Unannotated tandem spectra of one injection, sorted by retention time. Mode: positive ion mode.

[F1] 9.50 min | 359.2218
91.055(37)
93.070(42)
95.086(53)
107.086(66)
109.101(45)
115.087(39)
119.085(63)
121.101(41)
132.045(109)
133.101(47)
143.086(37)
147.117(44)
161.096(46)
183.117(32)
187.111(31)
197.132(31)
226.216(55)
283.168(56)
297.123(59)
319.188(54)
323.202(47)
341.173(41)
343.193(44)
359.221(1000)

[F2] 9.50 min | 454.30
81.070(32)
87.044(93)
93.071(24)
95.086(39)
97.065(23)
101.060(1000)
102.063(43)
107.085(26)
121.064(29)
121.101(31)
133.102(24)
140.068(119)
167.069(27)
195.118(21)
406.777(22)

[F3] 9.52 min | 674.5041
87.044(19)
97.065(15)
99.080(44)
101.096(60)
104.908(10)
115.075(166)
116.079(12)
117.091(1000)
118.094(55)
157.122(16)
173.118(12)
175.133(396)
176.136(34)
233.175(152)
234.177(15)
291.217(33)
309.226(11)
391.449(11)
447.349(80)
448.347(11)
537.081(12)

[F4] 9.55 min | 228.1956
79.054(55)
81.070(445)
83.086(370)
93.070(117)
95.086(1000)
96.089(99)
97.065(85)
97.101(287)
105.070(72)
107.086(84)
109.101(621)
110.105(63)
111.080(108)
119.086(184)
121.101(66)
123.081(61)
123.117(79)
133.101(211)
135.117(57)
137.096(81)
147.117(117)
149.133(69)
151.148(110)
175.148(634)
176.151(109)
193.159(260)
211.169(95)
228.196(113)

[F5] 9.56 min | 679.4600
75.020(19)
166.175(25)
184.073(107)
273.711(22)
274.241(25)
373.255(31)
603.803(28)
645.534(33)
675.052(30)
679.460(1000)

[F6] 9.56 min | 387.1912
83.049(154)
101.060(63)
113.059(22)
132.044(35)
175.015(659)
176.019(37)
181.026(11)
227.047(40)
231.078(79)
275.068(152)
276.071(22)
297.122(28)
331.130(1000)
332.133(224)
346.804(61)
387.194(107)

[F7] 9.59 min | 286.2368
81.070(314)
83.086(345)
93.070(105)
95.086(776)
96.089(69)
97.065(83)
97.101(284)
105.070(70)
107.086(74)
109.101(580)
111.080(124)
119.086(174)
121.101(67)
133.101(233)
135.117(75)
137.096(95)
147.117(145)
149.133(74)
151.148(144)
175.148(917)
176.152(181)
193.159(564)
194.162(102)
210.185(281)
211.170(270)
228.196(1000)
229.179(81)
229.199(196)

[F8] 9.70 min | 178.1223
88.022(10)
91.054(152)
92.058(9)
95.086(7)
119.049(487)
120.052(49)
145.088(9)
150.027(40)
160.112(54)
178.123(1000)

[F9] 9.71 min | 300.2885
86.060(71)
95.085(10)
100.076(165)
101.078(10)
118.086(18)
240.232(11)
282.279(1000)
283.171(13)
283.282(270)
300.289(301)

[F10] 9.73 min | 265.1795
81.070(12)
87.044(51)
95.085(36)
97.065(11)
105.034(15)
105.070(13)
107.050(8)
107.086(11)
109.101(29)
119.086(12)
123.080(12)
128.954(38)
129.987(42)
133.101(9)
135.044(52)
135.081(11)
135.116(9)
145.101(13)
147.117(11)
151.148(10)
163.112(34)
191.107(96)
209.117(117)
210.121(11)
219.174(74)
220.178(13)
247.169(28)
265.180(1000)

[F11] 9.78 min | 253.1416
79.054(14)
81.070(39)
83.086(20)
91.054(17)
95.086(45)
97.101(17)
105.033(81)
107.086(19)
109.101(26)
111.117(19)
119.085(24)
121.101(18)
135.117(19)
175.075(912)
176.079(127)
178.078(21)
184.889(43)
193.101(17)
197.116(17)
207.081(131)
211.094(103)
211.112(18)
219.079(17)
220.088(53)
235.112(1000)
236.115(303)
236.237(15)
253.141(700)

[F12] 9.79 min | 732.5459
87.044(20)
97.065(22)
99.081(54)
101.096(41)
115.075(159)
117.091(1000)
118.094(67)
159.138(12)
173.117(15)
175.133(380)
176.136(37)
233.175(142)
234.178(14)
291.216(31)
447.347(83)
448.351(28)

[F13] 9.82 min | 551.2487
115.037(24)
149.021(33)
230.993(49)
249.004(54)
325.235(1000)
326.238(242)
341.050(42)
551.249(105)

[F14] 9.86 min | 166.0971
84.045(27)
84.960(802)
95.049(45)
102.970(154)
107.060(11)
120.981(65)
123.080(11)
124.087(1000)
125.071(87)
125.082(83)
125.090(76)
125.107(20)
125.986(23)
143.997(39)
148.087(15)
149.060(13)
149.071(21)
149.082(15)
166.097(313)

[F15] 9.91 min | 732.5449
76.975(39)
99.081(43)
101.096(64)
115.075(258)
117.091(1000)
118.094(44)
162.039(51)
175.133(373)
176.136(43)
184.073(53)
233.175(184)
277.218(48)
353.318(44)
494.782(48)
544.449(68)

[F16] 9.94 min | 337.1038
81.070(5)
89.060(6)
91.054(16)
93.070(5)
107.086(6)
109.101(6)
119.086(6)
121.101(7)
232.075(6)
243.174(13)
296.151(17)
297.181(6)
315.117(6)
337.104(1000)

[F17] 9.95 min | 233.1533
81.070(83)
85.101(68)
88.022(111)
89.060(218)
93.070(100)
95.085(90)
105.070(89)
107.070(72)
107.086(70)
119.086(115)
124.087(95)
131.086(80)
133.064(69)
133.101(220)
145.101(108)
159.081(88)
159.117(106)
163.075(64)
165.063(72)
172.087(65)
173.096(83)
173.132(124)
177.091(126)
187.148(209)
193.131(108)
215.144(259)
217.159(67)
233.155(1000)

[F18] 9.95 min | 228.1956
81.070(401)
83.086(350)
85.065(200)
90.976(207)
93.070(136)
95.085(1000)
97.101(309)
105.033(183)
105.070(101)
107.086(95)
109.101(666)
110.104(97)
111.080(125)
116.952(121)
119.086(150)
119.975(169)
123.117(105)
130.159(179)
133.101(233)
147.117(91)
151.039(388)
151.148(148)
163.965(257)
175.148(606)
176.151(116)
193.159(269)
211.126(161)
228.197(116)

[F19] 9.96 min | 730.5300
87.044(87)
97.065(200)
101.096(20)
115.075(1000)
116.079(50)
117.091(533)
175.133(187)
184.892(21)
233.175(31)
323.159(434)
391.144(39)
447.347(44)
448.351(23)
459.133(170)
476.012(24)

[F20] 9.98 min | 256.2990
81.070(16)
83.086(6)
95.086(21)
97.101(5)
109.101(24)
123.117(9)
133.101(11)
256.300(1000)

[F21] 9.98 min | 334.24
81.019(150)
81.070(63)
83.049(23)
94.026(53)
95.086(29)
109.101(33)
119.086(23)
123.081(24)
135.117(31)
149.096(29)
157.102(23)
165.113(46)
171.117(29)
191.143(25)
194.115(107)
206.115(26)
218.151(32)
220.131(22)
246.146(1000)
247.150(163)
271.204(22)
293.150(127)
294.153(45)
296.332(52)
299.198(94)
316.226(31)
317.209(115)
334.236(659)

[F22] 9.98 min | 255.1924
255.137(46)
255.193(1000)

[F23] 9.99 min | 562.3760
104.107(1000)
121.101(27)
132.102(203)
139.047(27)
147.044(32)
159.079(27)
161.096(28)
248.153(32)
292.906(34)
302.308(50)
435.271(30)
519.219(28)

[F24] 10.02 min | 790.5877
87.044(26)
97.065(22)
99.080(50)
101.096(47)
115.075(159)
117.091(1000)
118.094(72)
135.102(14)
157.123(17)
159.138(15)
175.133(374)
176.136(40)
233.175(137)
234.179(15)
291.216(21)
447.347(83)
448.349(25)

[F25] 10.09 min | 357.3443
81.070(22)
87.044(12)
93.070(15)
95.086(58)
105.070(10)
107.085(19)
109.101(22)
119.085(21)
125.060(11)
135.117(19)
137.132(14)
145.101(11)
169.166(11)
185.131(12)
220.934(13)
269.247(43)
296.294(1000)
297.297(281)
317.207(204)
339.229(38)
340.229(18)
350.920(12)

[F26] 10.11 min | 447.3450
87.044(17)
90.977(116)
93.070(15)
95.049(18)
107.967(28)
109.101(22)
117.959(49)
119.085(17)
142.939(305)
145.101(24)
147.117(17)
149.097(19)
157.101(20)
158.964(34)
184.889(18)
199.147(17)
215.144(20)
215.928(15)
226.953(25)
232.109(18)
243.106(20)
270.145(17)
275.160(16)
311.125(1000)
312.128(221)
379.114(82)
425.052(21)
432.092(19)

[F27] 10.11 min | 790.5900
99.081(63)
101.096(53)
115.075(265)
117.091(1000)
118.094(73)
151.973(47)
175.134(405)
233.174(65)
286.868(56)
343.133(90)
352.171(49)
447.346(103)
465.989(63)
467.434(49)

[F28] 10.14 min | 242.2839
85.101(162)
86.105(12)
99.117(8)
201.204(7)
242.284(1000)

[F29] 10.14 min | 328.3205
81.070(74)
83.086(62)
85.065(20)
86.060(31)
89.060(20)
95.016(23)
95.086(110)
97.102(35)
98.984(33)
100.076(80)
105.070(20)
107.086(54)
109.101(71)
121.101(80)
123.117(22)
133.101(20)
135.117(35)
143.086(20)
145.101(29)
171.116(20)
268.264(206)
280.300(61)
292.299(62)
310.186(19)
310.309(1000)
311.200(75)
311.313(294)
328.323(140)

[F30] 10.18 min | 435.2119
81.070(18)
83.023(14)
89.060(58)
90.977(22)
95.086(15)
101.059(18)
104.993(17)
107.085(23)
109.101(33)
115.075(364)
119.086(19)
127.111(23)
141.088(15)
146.982(292)
157.102(25)
158.070(14)
203.044(98)
221.055(146)
321.143(1000)
322.147(189)
435.212(141)

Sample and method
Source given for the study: environmental samples
Instrument: Q Exactive
Preparation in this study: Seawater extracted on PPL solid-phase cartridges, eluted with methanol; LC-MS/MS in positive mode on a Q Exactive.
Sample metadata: extract: PPL solid-phase extraction; method: positive mode; material: seawater dissolved organic matter
Study: Marine DOM Hawaii K-Bay Survey
